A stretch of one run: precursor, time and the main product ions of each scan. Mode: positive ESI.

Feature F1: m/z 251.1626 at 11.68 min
172.096 100
186.111 7
194.078 10
251.160 8

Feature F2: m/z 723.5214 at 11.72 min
135.117 5
467.278 7
579.361 9
663.449 10
685.436 100
686.440 24
687.437 6
705.497 7
721.503 14
721.559 32
723.520 49

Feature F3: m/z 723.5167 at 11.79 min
141.054 7
163.036 4
419.287 10
467.281 7
468.280 5
495.281 5
685.434 61
686.439 23
705.531 5
719.542 5
720.505 9
720.572 5
721.532 11
723.515 100

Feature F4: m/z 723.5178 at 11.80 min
141.053 14
163.040 9
327.076 7
419.281 12
439.218 6
467.277 7
663.455 12
685.437 61
686.439 21
687.435 6
705.510 9
721.518 7
723.519 100

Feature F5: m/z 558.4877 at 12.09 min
556.458 1
558.488 100

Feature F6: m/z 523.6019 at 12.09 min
264.266 10
506.494 5
516.011 12
521.583 9
523.601 100

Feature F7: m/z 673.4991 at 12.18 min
107.010 3
141.055 4
157.101 4
163.035 3
391.232 4
392.244 4
417.263 3
445.296 3
446.294 4
589.476 5
673.499 100

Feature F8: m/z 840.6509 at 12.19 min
121.064 6
133.090 5
147.082 7
149.094 6
233.189 8
277.213 7
278.217 5
309.277 100
309.322 5
310.282 22
311.287 6
462.238 4
673.497 7
840.654 39

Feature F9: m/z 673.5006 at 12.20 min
141.053 2
163.034 6
361.229 3
419.267 3
445.293 9
446.295 3
588.524 3
671.540 6
671.674 2
673.502 100

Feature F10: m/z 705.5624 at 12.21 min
119.083 6
702.520 5
705.563 100

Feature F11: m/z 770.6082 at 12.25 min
121.065 6
145.106 6
148.087 6
165.090 7
166.096 9
177.114 7
233.188 6
243.082 7
245.101 11
278.217 8
283.262 100
284.265 18
285.264 8
360.233 6
411.356 6
766.719 8
767.716 6
770.611 54

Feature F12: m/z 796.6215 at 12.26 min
121.063 4
165.089 3
233.187 13
277.214 7
291.267 4
309.278 100
310.281 33
311.282 5
793.741 5
794.517 6
796.625 54

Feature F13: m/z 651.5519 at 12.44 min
584.502 13
585.496 4
649.434 4
649.503 5
651.554 100

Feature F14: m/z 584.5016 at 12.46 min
337.110 5
584.500 100

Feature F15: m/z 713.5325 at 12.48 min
149.133 6
273.154 3
711.407 6
713.536 100

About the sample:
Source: Cyanobacteria
Acquired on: maXis
Title: Cyanobacteria Plate 32 33 34
Keywords: cyanobacterial extracts
MassIVE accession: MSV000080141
